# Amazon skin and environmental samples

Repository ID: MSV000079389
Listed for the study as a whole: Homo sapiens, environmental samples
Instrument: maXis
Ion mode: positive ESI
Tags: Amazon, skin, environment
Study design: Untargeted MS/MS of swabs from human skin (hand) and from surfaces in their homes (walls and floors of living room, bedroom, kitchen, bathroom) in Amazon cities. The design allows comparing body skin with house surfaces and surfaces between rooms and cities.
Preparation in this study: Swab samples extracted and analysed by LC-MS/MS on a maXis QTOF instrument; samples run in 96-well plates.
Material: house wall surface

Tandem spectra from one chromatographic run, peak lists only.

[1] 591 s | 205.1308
{205.1309, 100.0} {101.0583, 53.5} {130.0866, 53.2} {176.1487, 27.6} {160.0792, 23.9} {123.0666, 23.2} {147.0932, 23.2} {115.0845, 22.6} {176.1170, 19.5} {164.1034, 19.2} {101.1210, 18.9} {178.1168, 18.9} {87.0408, 16.8} {122.0300, 16.8} {165.1569, 16.2} {174.0783, 16.2} {150.0714, 15.8} {163.0990, 14.8}

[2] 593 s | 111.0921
{111.0938, 100.0} {109.0221, 16.1} {95.0573, 9.6} {94.0289, 9.3}

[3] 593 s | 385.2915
{385.2939, 100.0} {383.3088, 11.0} {383.2821, 10.0} {251.1258, 9.1} {173.1322, 7.7} {250.1155, 7.3} {252.1223, 7.3} {131.0086, 6.8} {239.1771, 6.3} {247.0188, 6.1} {383.0735, 6.0} {170.1293, 5.9} {192.0180, 5.7} {244.9610, 5.5} {383.1475, 5.3} {116.0288, 5.2} {102.0625, 4.6} {383.2429, 4.5}

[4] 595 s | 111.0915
{111.0917, 100.0} {110.0712, 29.5} {111.0699, 13.4} {111.0622, 11.4} {110.1062, 3.5}

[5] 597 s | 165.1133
{165.1107, 100.0} {124.0890, 42.4} {148.0846, 30.9} {124.0431, 19.9} {123.0906, 16.9} {107.0611, 16.4} {109.0759, 16.1} {150.0553, 15.8} {86.0614, 15.0} {125.0859, 15.0} {147.0905, 11.7} {107.0424, 11.2} {149.0792, 11.2} {110.8877, 10.1} {87.0425, 9.8} {148.8898, 6.8} {119.9698, 5.2} {108.0562, 3.0}

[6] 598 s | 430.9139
{226.9479, 100.0} {429.3142, 95.8} {90.9792, 56.6} {191.1898, 49.7} {229.1780, 48.2} {372.2335, 45.5} {250.1093, 44.8} {101.0748, 42.7} {429.3851, 42.7} {148.9845, 42.0} {186.1382, 42.0} {388.8618, 42.0} {215.1813, 37.1} {207.1248, 35.7} {203.1471, 35.0} {204.1003, 35.0} {382.9648, 35.0} {159.1245, 34.3}

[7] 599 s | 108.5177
{98.0121, 100.0} {86.0056, 59.7} {87.0026, 59.7} {96.0115, 28.7} {99.0108, 27.1} {77.9964, 22.3} {89.0087, 21.3} {86.0254, 19.4} {97.9907, 19.4} {96.9466, 18.7} {100.0202, 17.1} {88.0041, 15.5} {105.0138, 15.5} {93.0559, 14.5} {96.8977, 9.0} {99.1375, 8.7} {98.9614, 8.1} {98.0360, 6.5}

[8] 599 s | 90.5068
{88.0220, 100.0} {88.0031, 86.9} {79.0180, 85.4} {87.0047, 76.6} {89.0019, 30.5} {78.0004, 20.0}

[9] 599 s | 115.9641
{115.9637, 100.0} {98.9618, 21.0} {91.9981, 17.6} {113.9631, 17.3} {92.9485, 16.7} {103.9430, 16.7} {97.9690, 14.0} {95.9528, 13.4} {75.0230, 11.5} {86.9387, 5.5}

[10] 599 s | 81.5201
{79.0170, 100.0} {79.5190, 7.4} {79.7727, 4.3}

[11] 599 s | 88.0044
{86.0057, 100.0} {88.0045, 81.1} {74.9393, 52.1} {77.9982, 40.8} {79.0181, 36.1} {78.9951, 32.0}

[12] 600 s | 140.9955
{97.9685, 100.0} {113.9642, 98.3} {116.9762, 40.2} {108.9627, 33.1} {131.9753, 32.2} {117.9822, 31.8} {126.9743, 28.9} {118.9390, 27.6} {82.0274, 25.5} {121.0392, 25.5} {130.0457, 25.5} {109.0220, 24.7} {100.0362, 24.3} {99.9328, 23.9} {125.9759, 23.9} {87.9407, 23.4} {95.9723, 23.0} {97.0308, 22.2}

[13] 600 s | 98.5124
{87.0035, 100.0} {96.0084, 31.9} {97.0096, 26.0} {77.9974, 15.5} {88.0050, 11.5} {88.0222, 9.9} {86.0061, 8.5} {79.0180, 4.8} {91.0104, 3.9} {95.9547, 3.5} {94.0113, 3.3}

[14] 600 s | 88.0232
{79.0190, 100.0} {88.0227, 81.1} {86.0069, 54.1}

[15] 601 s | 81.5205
{79.0171, 100.0} {78.9579, 17.5} {79.1152, 4.8}

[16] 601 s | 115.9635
{98.9588, 100.0} {106.9766, 84.2} {111.9515, 69.3} {110.9735, 66.4} {111.9768, 60.4} {115.9625, 51.5} {113.9609, 48.5} {97.9926, 47.5} {109.9580, 44.6} {108.9700, 13.9}
